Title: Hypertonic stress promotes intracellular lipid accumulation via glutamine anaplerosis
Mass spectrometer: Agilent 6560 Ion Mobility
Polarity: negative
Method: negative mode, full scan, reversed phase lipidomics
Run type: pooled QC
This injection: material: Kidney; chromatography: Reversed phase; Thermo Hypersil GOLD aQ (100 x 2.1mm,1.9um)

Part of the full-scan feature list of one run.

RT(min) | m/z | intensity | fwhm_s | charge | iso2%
1.50 | 281.002 | 9.0e3 | 26 | - | -
1.52 | 207.139 | 1.5e4 | 8 | - | -
1.52 | 144.992 | 1.2e4 | 42 | - | -
1.54 | 195.139 | 2.5e4 | 10 | 1 | -
1.54 | 209.004 | 8.6e3 | 38 | - | -
1.55 | 239.129 | 1.4e4 | 11 | - | -
1.77 | 478.302 | 1.0e4 | 18 | 1 | -
1.80 | 146.966 | 1.4e4 | 150 | - | -
1.82 | 279.196 | 1.0e4 | 15 | 1 | -
1.93 | 130.966 | 1.3e4 | 35 | - | -
1.97 | 174.956 | 1.2e4 | 41 | - | -
2.03 | 180.974 | 8.1e3 | 41 | - | -
2.80 | 192.991 | 1.0e4 | 69 | - | -
2.90 | 279.196 | 9.6e3 | 37 | - | -
2.98 | 230.987 | 7.9e3 | 43 | - | -
3.00 | 244.997 | 7.9e3 | 31 | - | -
3.01 | 262.993 | 7.8e3 | 14 | - | -
3.05 | 478.302 | 1.2e4 | 24 | 1 | -
3.05 | 180.990 | 8.1e3 | 75 | - | -
3.06 | 204.991 | 1.0e4 | 65 | - | -
3.06 | 241.008 | 8.3e3 | 29 | - | -
3.06 | 419.017 | 7.8e3 | 8 | - | -
3.08 | 262.999 | 9.5e3 | 43 | - | -
3.09 | 254.988 | 9.1e3 | 10 | - | -
3.09 | 264.991 | 8.6e3 | 28 | - | -
3.11 | 247.000 | 1.0e4 | 59 | - | -
3.13 | 286.999 | 1.0e4 | 56 | - | -
3.14 | 355.011 | 8.8e3 | 7 | - | -
3.16 | 264.995 | 8.5e3 | 16 | - | -
3.18 | 327.001 | 8.8e3 | 6 | - | -
3.18 | 349.008 | 8.6e3 | 14 | - | -
3.19 | 522.328 | 1.1e4 | 19 | 1 | -
3.19 | 242.989 | 1.0e4 | 59 | - | -
3.19 | 281.001 | 9.7e3 | 23 | - | -
3.21 | 381.009 | 8.4e3 | 18 | - | -
3.23 | 324.999 | 1.0e4 | 50 | - | -
3.23 | 254.987 | 9.6e3 | 39 | - | -
3.23 | 453.015 | 8.7e3 | 11 | - | -
3.24 | 313.003 | 8.1e3 | 33 | - | -
3.26 | 479.024 | 8.2e3 | 23 | - | -
3.28 | 335.004 | 8.9e3 | 32 | - | -
3.28 | 229.144 | 8.3e3 | 61 | - | -
3.29 | 533.025 | 8.2e3 | 20 | - | -
3.31 | 423.009 | 1.4e4 | 51 | - | -
3.31 | 505.016 | 1.2e4 | 43 | 1 | -
3.31 | 403.011 | 9.6e3 | 52 | - | -
3.31 | 367.007 | 9.4e3 | 49 | - | -
3.31 | 509.022 | 8.9e3 | 23 | - | -
3.33 | 383.011 | 1.1e4 | 60 | - | -
3.33 | 421.011 | 1.1e4 | 51 | 1 | -
3.33 | 301.004 | 9.6e3 | 64 | - | -
3.33 | 427.016 | 8.8e3 | 23 | - | -
3.33 | 495.019 | 8.4e3 | 27 | - | -
3.34 | 487.018 | 1.2e4 | 50 | - | -
3.34 | 371.008 | 1.1e4 | 55 | - | -
3.34 | 276.996 | 1.0e4 | 49 | - | -
3.34 | 501.023 | 8.9e3 | 20 | - | -
3.36 | 389.007 | 1.1e4 | 49 | - | -
3.38 | 481.016 | 1.1e4 | 47 | - | -
3.38 | 441.009 | 9.8e3 | 48 | - | -
3.38 | 397.015 | 9.1e3 | 27 | - | -
3.39 | 455.014 | 1.4e4 | 48 | - | -
3.39 | 391.004 | 1.4e4 | 51 | - | -
3.39 | 274.997 | 9.6e3 | 58 | - | -
3.39 | 385.009 | 9.4e3 | 50 | - | -
3.39 | 242.991 | 9.3e3 | 16 | - | -
3.39 | 493.017 | 8.0e3 | 10 | - | -
3.41 | 357.002 | 1.2e4 | 51 | - | -
3.41 | 577.024 | 1.1e4 | 41 | - | -
3.41 | 411.012 | 8.8e3 | 53 | - | -
3.41 | 262.993 | 8.3e3 | 10 | - | -
3.43 | 355.014 | 1.2e4 | 81 | - | -
3.43 | 451.013 | 1.2e4 | 37 | - | -
3.43 | 453.012 | 1.2e4 | 41 | - | -
3.43 | 369.004 | 1.1e4 | 52 | - | -
3.43 | 429.014 | 9.2e3 | 53 | - | -
3.43 | 317.003 | 9.1e3 | 56 | - | -
3.43 | 407.008 | 9.0e3 | 52 | - | -
3.43 | 273.009 | 8.4e3 | 40 | - | -
3.44 | 319.002 | 1.2e4 | 60 | - | -
3.44 | 323.009 | 1.1e4 | 67 | - | -
3.44 | 445.014 | 1.0e4 | 47 | - | -
3.44 | 365.011 | 9.6e3 | 47 | - | -
3.44 | 353.007 | 9.5e3 | 55 | - | -
3.44 | 585.024 | 9.5e3 | 43 | - | -
3.44 | 333.009 | 9.4e3 | 58 | - | -
3.44 | 393.007 | 9.3e3 | 31 | - | -
3.44 | 305.005 | 9.3e3 | 18 | - | -
3.44 | 571.025 | 8.8e3 | 42 | - | -
3.44 | 345.006 | 8.6e3 | 51 | - | -
3.44 | 295.000 | 8.1e3 | 38 | - | -
3.46 | 569.024 | 1.3e4 | 39 | - | -
3.46 | 401.008 | 1.2e4 | 59 | - | -
3.46 | 243.160 | 1.2e4 | 18 | - | -
3.46 | 551.024 | 1.2e4 | 40 | - | -
3.46 | 611.029 | 1.1e4 | 37 | - | -
3.46 | 537.020 | 1.1e4 | 39 | - | -
3.46 | 565.025 | 1.1e4 | 40 | - | -
3.46 | 601.027 | 1.1e4 | 40 | - | -
3.46 | 495.017 | 1.1e4 | 30 | - | -
3.46 | 419.012 | 1.0e4 | 38 | - | -
3.46 | 615.029 | 9.9e3 | 40 | - | -
3.46 | 593.029 | 9.9e3 | 41 | - | -
3.46 | 457.012 | 9.8e3 | 36 | - | -
3.46 | 501.018 | 9.7e3 | 27 | - | -
3.46 | 335.004 | 9.4e3 | 24 | - | -
3.46 | 655.034 | 9.1e3 | 46 | 1 | -
3.46 | 557.025 | 8.9e3 | 45 | - | -
3.46 | 717.040 | 8.6e3 | 43 | - | -
3.48 | 517.018 | 1.1e4 | 41 | - | -
3.48 | 471.013 | 1.1e4 | 30 | - | -
3.48 | 485.015 | 1.0e4 | 48 | - | -
3.48 | 415.013 | 1.0e4 | 46 | - | -
3.48 | 361.008 | 1.0e4 | 51 | - | -
3.48 | 509.019 | 9.9e3 | 29 | - | -
3.48 | 645.030 | 9.9e3 | 37 | - | -
3.48 | 651.030 | 9.9e3 | 37 | - | -
3.48 | 331.003 | 9.8e3 | 50 | - | -
3.48 | 653.033 | 9.5e3 | 40 | - | -
3.48 | 671.036 | 9.0e3 | 39 | - | -
3.48 | 333.005 | 8.7e3 | 19 | - | -
3.49 | 579.026 | 1.2e4 | 40 | - | -
3.49 | 359.001 | 1.1e4 | 60 | - | -
3.49 | 511.021 | 1.1e4 | 40 | - | -
3.49 | 413.011 | 1.1e4 | 46 | - | -
3.49 | 447.017 | 1.1e4 | 52 | - | -
3.49 | 623.031 | 1.0e4 | 40 | - | -
3.49 | 377.007 | 1.0e4 | 42 | - | -
3.49 | 285.000 | 1.0e4 | 59 | - | -
3.49 | 363.007 | 1.0e4 | 44 | - | -
3.49 | 535.020 | 1.0e4 | 43 | - | -
3.49 | 581.025 | 1.0e4 | 39 | - | -
3.49 | 533.020 | 1.0e4 | 37 | - | -
3.49 | 563.023 | 1.0e4 | 42 | - | -
3.49 | 523.018 | 9.9e3 | 41 | - | -
3.49 | 461.016 | 9.8e3 | 42 | - | -
3.49 | 395.009 | 9.5e3 | 55 | - | -
3.49 | 463.016 | 9.4e3 | 52 | - | -
3.49 | 321.007 | 9.1e3 | 57 | - | -
3.49 | 689.036 | 9.0e3 | 38 | - | -
3.49 | 245.002 | 7.9e3 | 38 | - | -
3.51 | 437.016 | 1.2e4 | 50 | - | -
3.51 | 693.035 | 1.2e4 | 33 | - | -
3.51 | 673.034 | 1.1e4 | 35 | - | -
3.51 | 492.317 | 1.0e4 | 14 | - | -
3.51 | 381.007 | 1.0e4 | 26 | - | -
3.51 | 431.013 | 1.0e4 | 23 | - | -
3.51 | 591.027 | 1.0e4 | 43 | - | -
3.51 | 647.030 | 9.9e3 | 37 | - | -
3.51 | 289.007 | 9.9e3 | 70 | - | -
3.51 | 573.024 | 9.8e3 | 43 | 1 | -
3.51 | 467.013 | 9.8e3 | 21 | - | -
3.51 | 459.015 | 9.7e3 | 47 | - | -
3.51 | 489.015 | 9.7e3 | 37 | - | -
3.51 | 707.038 | 9.6e3 | 37 | - | -
3.51 | 375.003 | 9.5e3 | 46 | - | -
3.51 | 493.018 | 9.5e3 | 48 | - | -
3.51 | 663.031 | 9.4e3 | 38 | - | -
3.51 | 296.999 | 9.4e3 | 40 | - | -
3.51 | 427.011 | 9.2e3 | 21 | - | -
3.51 | 635.030 | 8.7e3 | 38 | - | -
3.51 | 343.002 | 8.2e3 | 19 | - | -
3.51 | 699.035 | 8.1e3 | 42 | - | -
3.51 | 745.039 | 7.9e3 | 42 | - | -
3.53 | 433.012 | 1.4e4 | 50 | - | -
3.53 | 465.016 | 1.2e4 | 50 | - | -
3.53 | 513.020 | 1.2e4 | 45 | - | -
3.53 | 519.021 | 1.2e4 | 45 | - | -
3.53 | 597.025 | 1.1e4 | 38 | - | -
3.53 | 477.018 | 1.0e4 | 46 | - | -
3.53 | 503.018 | 1.0e4 | 46 | - | -
3.53 | 555.020 | 1.0e4 | 37 | - | -
3.53 | 417.012 | 9.8e3 | 54 | - | -
3.53 | 479.019 | 9.6e3 | 50 | - | -
3.53 | 531.020 | 9.6e3 | 48 | - | -
3.53 | 269.000 | 9.6e3 | 47 | - | -
3.53 | 553.021 | 9.2e3 | 41 | - | -
3.53 | 685.037 | 8.6e3 | 46 | - | -
3.53 | 329.004 | 7.9e3 | 27 | - | -
3.54 | 515.020 | 1.4e4 | 42 | - | -
3.54 | 619.027 | 1.2e4 | 35 | - | -
3.54 | 399.010 | 1.1e4 | 48 | - | -
3.54 | 629.029 | 1.1e4 | 36 | - | -
3.54 | 439.012 | 1.1e4 | 48 | - | -
3.54 | 397.009 | 1.1e4 | 44 | - | -
3.54 | 435.011 | 1.1e4 | 51 | - | -
3.54 | 469.018 | 1.1e4 | 51 | - | -
3.54 | 527.021 | 1.0e4 | 42 | - | -
3.54 | 449.014 | 1.0e4 | 49 | - | -
3.54 | 659.032 | 1.0e4 | 39 | - | -
3.54 | 637.029 | 9.9e3 | 30 | - | -
3.54 | 679.033 | 9.8e3 | 38 | - | -
3.54 | 264.992 | 9.2e3 | 15 | - | -
3.54 | 607.031 | 9.1e3 | 46 | - | -
3.54 | 667.033 | 9.1e3 | 36 | - | -
3.54 | 475.016 | 8.6e3 | 35 | - | -
3.54 | 737.041 | 8.5e3 | 39 | - | -
3.54 | 753.043 | 8.3e3 | 40 | - | -
3.54 | 825.048 | 8.0e3 | 36 | - | -
3.54 | 801.046 | 8.0e3 | 38 | - | -
3.54 | 767.043 | 7.9e3 | 40 | - | -
3.56 | 583.027 | 1.1e4 | 39 | - | -
3.56 | 641.032 | 1.0e4 | 40 | - | -
3.56 | 595.026 | 1.0e4 | 38 | - | -
3.56 | 559.024 | 1.0e4 | 46 | - | -
3.56 | 609.029 | 1.0e4 | 41 | - | -
3.56 | 631.028 | 9.9e3 | 36 | - | -
3.56 | 541.022 | 9.9e3 | 47 | - | -
3.56 | 697.036 | 9.8e3 | 37 | 1 | -
3.56 | 605.027 | 9.8e3 | 41 | - | -
3.56 | 757.041 | 9.8e3 | 36 | - | -
3.56 | 337.000 | 9.5e3 | 18 | - | -
3.56 | 507.018 | 9.1e3 | 22 | - | -
3.56 | 755.043 | 9.0e3 | 37 | - | -
3.56 | 719.039 | 8.8e3 | 39 | - | -
3.56 | 443.014 | 8.7e3 | 51 | - | -
3.56 | 286.994 | 8.5e3 | 11 | - | -
3.56 | 821.048 | 7.9e3 | 35 | - | -
3.56 | 779.044 | 7.9e3 | 43 | - | -
3.58 | 483.016 | 1.2e4 | 48 | - | -
3.58 | 677.033 | 1.0e4 | 37 | - | -
3.58 | 589.028 | 9.7e3 | 44 | - | -
3.58 | 649.030 | 9.4e3 | 41 | - | -
3.58 | 539.022 | 9.2e3 | 41 | - | -
3.58 | 705.038 | 8.8e3 | 37 | - | -
3.58 | 347.004 | 8.8e3 | 41 | - | -
3.58 | 703.040 | 8.5e3 | 43 | - | -
3.58 | 759.041 | 8.2e3 | 34 | 1 | 100
3.58 | 781.044 | 8.0e3 | 39 | - | -
3.58 | 303.000 | 8.0e3 | 36 | - | -
3.59 | 643.034 | 1.2e4 | 39 | - | -
3.59 | 473.012 | 1.2e4 | 42 | - | -
3.59 | 567.023 | 1.1e4 | 36 | - | -
3.59 | 625.032 | 1.0e4 | 39 | - | -
3.59 | 599.026 | 9.8e3 | 39 | - | -
3.59 | 575.027 | 9.7e3 | 42 | - | -
3.59 | 387.011 | 9.2e3 | 34 | - | -
3.59 | 521.018 | 9.1e3 | 45 | - | -
3.59 | 491.016 | 9.0e3 | 47 | - | -
3.59 | 709.036 | 8.9e3 | 44 | - | -
3.59 | 751.042 | 8.6e3 | 39 | - | -
3.59 | 797.045 | 8.1e3 | 43 | - | -
3.61 | 257.176 | 1.3e4 | 11 | - | -
3.61 | 431.009 | 1.1e4 | 36 | - | -
3.61 | 425.012 | 9.3e3 | 46 | - | -
3.61 | 617.029 | 8.9e3 | 39 | - | -
3.61 | 409.008 | 8.9e3 | 49 | - | -
3.61 | 739.041 | 8.8e3 | 39 | - | -
3.61 | 687.035 | 8.7e3 | 39 | - | -
3.61 | 349.005 | 8.6e3 | 37 | - | -
3.61 | 789.045 | 8.3e3 | 39 | - | -
3.61 | 304.997 | 8.2e3 | 11 | - | -
3.63 | 549.021 | 1.0e4 | 40 | - | -
3.63 | 621.031 | 8.6e3 | 44 | - | -
3.64 | 379.006 | 1.0e4 | 35 | - | -
3.64 | 657.034 | 9.6e3 | 40 | - | -
3.64 | 681.034 | 8.2e3 | 41 | - | -
3.66 | 525.022 | 9.7e3 | 45 | - | -
3.66 | 627.029 | 9.6e3 | 46 | - | -
3.66 | 669.032 | 8.9e3 | 37 | - | -
3.66 | 731.039 | 8.5e3 | 39 | - | -
3.66 | 309.173 | 8.4e3 | 12 | - | -
3.68 | 613.027 | 1.1e4 | 38 | - | -
3.68 | 743.039 | 8.8e3 | 42 | - | -
3.68 | 777.042 | 8.0e3 | 40 | - | -
3.69 | 573.028 | 9.2e3 | 16 | - | -
3.69 | 735.042 | 8.6e3 | 39 | - | -
3.71 | 721.040 | 8.6e3 | 41 | - | -
3.73 | 713.036 | 9.2e3 | 40 | - | -
3.76 | 586.315 | 9.4e3 | 17 | - | -
3.78 | 113.061 | 1.1e4 | 50 | - | -
3.78 | 194.082 | 1.0e4 | 6 | - | -
3.81 | 271.191 | 1.4e4 | 10 | - | -
3.86 | 162.983 | 1.0e4 | 59 | - | -
3.87 | 959.597 | 1.2e4 | 11 | 1 | -
3.89 | 421.226 | 1.9e4 | 12 | 1 | -
3.89 | 463.337 | 1.3e4 | 15 | - | -
3.91 | 161.045 | 1.8e4 | 14 | - | -
3.92 | 1382.998 | 1.2e4 | 11 | 1 | 39
3.92 | 556.329 | 1.2e4 | 14 | 1 | -
3.92 | 231.087 | 8.9e3 | 20 | - | -
3.94 | 241.009 | 1.1e4 | 179 | - | -
3.94 | 606.385 | 1.0e4 | 14 | - | -
3.94 | 618.385 | 9.2e3 | 13 | 1 | -
3.94 | 276.994 | 8.5e3 | 47 | - | -
3.94 | 782.573 | 8.0e3 | 15 | - | -
3.96 | 481.258 | 1.5e4 | 15 | 1 | -
3.96 | 620.400 | 9.4e3 | 15 | 1 | -
3.96 | 159.066 | 9.2e3 | 17 | - | -
3.96 | 273.014 | 9.0e3 | 25 | - | -
3.97 | 973.634 | 2.5e4 | 10 | 1 | 21
3.97 | 497.308 | 2.3e4 | 17 | - | -
3.97 | 145.050 | 1.9e4 | 14 | - | -
3.97 | 173.045 | 1.9e4 | 16 | - | -
3.97 | 144.992 | 1.9e4 | 29 | - | -
3.97 | 174.956 | 1.5e4 | 20 | - | -
3.99 | 528.274 | 1.3e4 | 16 | 1 | -
3.99 | 215.092 | 9.0e3 | 23 | - | -
4.01 | 452.275 | 1.3e4 | 27 | - | -
4.01 | 245.103 | 1.1e4 | 15 | - | -
4.02 | 176.998 | 1.5e4 | 26 | - | -
4.02 | 562.316 | 1.1e4 | 22 | 1 | -
4.04 | 285.207 | 1.4e4 | 14 | - | -
4.04 | 590.389 | 7.9e3 | 25 | - | -
4.06 | 911.596 | 1.5e4 | 14 | 1 | -
4.06 | 321.243 | 1.2e4 | 18 | - | -
4.07 | 265.148 | 1.1e4 | 10 | - | -
4.11 | 985.612 | 2.2e4 | 15 | 1 | 27
4.11 | 1049.664 | 1.1e4 | 9 | 1 | -
4.11 | 297.153 | 9.8e3 | 14 | - | -
4.16 | 297.243 | 1.7e4 | 23 | - | -
4.16 | 578.353 | 1.3e4 | 11 | 1 | -
4.16 | 552.309 | 9.0e3 | 14 | - | -
4.17 | 295.228 | 2.1e4 | 15 | - | -
4.21 | 566.312 | 1.2e4 | 13 | - | -
4.24 | 389.255 | 1.9e4 | 10 | 1 | -
4.24 | 961.613 | 1.8e4 | 22 | 1 | 26
4.24 | 616.328 | 1.5e4 | 12 | 1 | -
4.24 | 552.273 | 1.0e4 | 10 | - | -
4.26 | 993.593 | 1.1e4 | 11 | 1 | -
4.26 | 1025.563 | 1.0e4 | 11 | 1 | -
4.27 | 595.289 | 2.6e4 | 20 | 1 | -
4.31 | 299.222 | 1.1e4 | 14 | - | -
4.32 | 528.307 | 2.0e4 | 16 | - | -
4.37 | 347.259 | 1.1e4 | 10 | - | -
4.41 | 568.266 | 1.6e4 | 21 | 1 | -
4.41 | 415.272 | 9.2e3 | 13 | - | -
4.42 | 1001.563 | 1.9e4 | 10 | 1 | -
4.45 | 409.237 | 1.3e4 | 10 | - | -
4.45 | 514.338 | 8.6e3 | 10 | - | -
4.45 | 327.253 | 8.1e3 | 15 | - | -
4.47 | 504.310 | 1.3e4 | 24 | 1 | -
4.49 | 333.011 | 8.3e3 | 95 | - | -
4.49 | 466.294 | 7.9e3 | 11 | - | -
4.54 | 571.289 | 1.9e4 | 11 | 1 | -
4.57 | 286.999 | 8.4e3 | 18 | - | -
4.59 | 534.328 | 1.0e4 | 11 | 1 | -
4.59 | 355.014 | 9.8e3 | 55 | - | -
4.59 | 269.212 | 8.7e3 | 22 | - | -
4.60 | 488.278 | 1.4e4 | 18 | - | -
4.64 | 552.330 | 2.4e4 | 16 | 1 | -
4.64 | 488.322 | 1.9e4 | 11 | 1 | -
4.64 | 447.017 | 8.2e3 | 81 | - | -
4.65 | 559.374 | 1.1e4 | 10 | - | -
4.65 | 313.238 | 9.7e3 | 16 | - | -
4.69 | 387.012 | 8.0e3 | 13 | - | -
4.70 | 146.966 | 8.0e3 | 35 | - | -
4.74 | 276.996 | 8.7e3 | 44 | - | -
4.75 | 417.211 | 2.3e4 | 18 | - | -
4.75 | 650.403 | 1.2e4 | 11 | 1 | -
4.79 | 464.278 | 1.2e4 | 17 | - | -
4.80 | 523.287 | 1.6e4 | 22 | - | -
4.82 | 365.013 | 8.3e3 | 61 | - | -
4.94 | 512.336 | 1.6e4 | 9 | - | -
4.94 | 488.359 | 7.8e3 | 11 | - | -
4.97 | 997.625 | 9.8e3 | 11 | 1 | -
5.02 | 608.319 | 1.6e4 | 10 | 1 | -
5.02 | 557.321 | 1.3e4 | 11 | - | -
5.04 | 1023.641 | 8.2e3 | 20 | 1 | -
5.05 | 530.317 | 1.4e4 | 12 | - | -
5.07 | 973.626 | 1.7e4 | 14 | 1 | -
5.07 | 339.290 | 1.1e4 | 18 | - | -
5.07 | 947.609 | 8.5e3 | 6 | - | -
5.07 | 680.413 | 8.2e3 | 19 | 1 | -
5.09 | 1068.722 | 2.3e4 | 9 | 1 | 25
5.12 | 594.342 | 2.3e4 | 13 | 1 | -
5.14 | 623.321 | 1.7e4 | 26 | - | -
5.14 | 538.351 | 8.3e3 | 12 | - | -
5.15 | 980.670 | 2.1e4 | 9 | 1 | -
5.15 | 641.378 | 1.7e4 | 12 | 1 | -
5.15 | 535.305 | 9.8e3 | 30 | - | -
5.17 | 512.363 | 1.6e4 | 11 | - | -
5.17 | 1100.776 | 1.1e4 | 8 | - | -
5.17 | 1030.686 | 1.1e4 | 8 | 1 | -
5.18 | 590.377 | 1.1e4 | 8 | - | -
5.18 | 1623.128 | 8.7e3 | 7 | 1 | 48
5.22 | 583.335 | 9.7e3 | 13 | 1 | -
5.23 | 634.335 | 1.1e4 | 14 | 1 | -
5.27 | 423.384 | 1.8e4 | 16 | 1 | -
5.27 | 1013.729 | 1.7e4 | 9 | 1 | -
5.28 | 664.419 | 1.7e4 | 10 | 1 | -
5.30 | 999.642 | 2.0e4 | 17 | 1 | 22
5.32 | 271.228 | 1.4e4 | 10 | - | -
5.32 | 971.682 | 8.5e3 | 7 | - | -
5.33 | 964.639 | 2.5e4 | 8 | 1 | -
5.33 | 553.326 | 9.9e3 | 11 | - | -
5.33 | 317.005 | 7.9e3 | 72 | - | -
5.35 | 957.596 | 2.0e4 | 8 | 1 | -
5.35 | 546.281 | 1.5e4 | 11 | 1 | -
5.35 | 369.301 | 8.4e3 | 15 | - | -
5.35 | 557.303 | 8.4e3 | 10 | - | -
5.38 | 487.310 | 1.2e4 | 6 | - | -
5.38 | 453.016 | 7.9e3 | 63 | - | -
5.40 | 415.018 | 8.3e3 | 10 | - | -
5.40 | 301.004 | 8.3e3 | 61 | - | -
5.42 | 269.002 | 9.6e3 | 56 | - | -
5.42 | 264.995 | 8.4e3 | 9 | - | -
5.42 | 335.005 | 8.0e3 | 47 | - | -
5.43 | 532.344 | 9.1e3 | 15 | - | -
5.43 | 479.020 | 7.8e3 | 96 | - | -
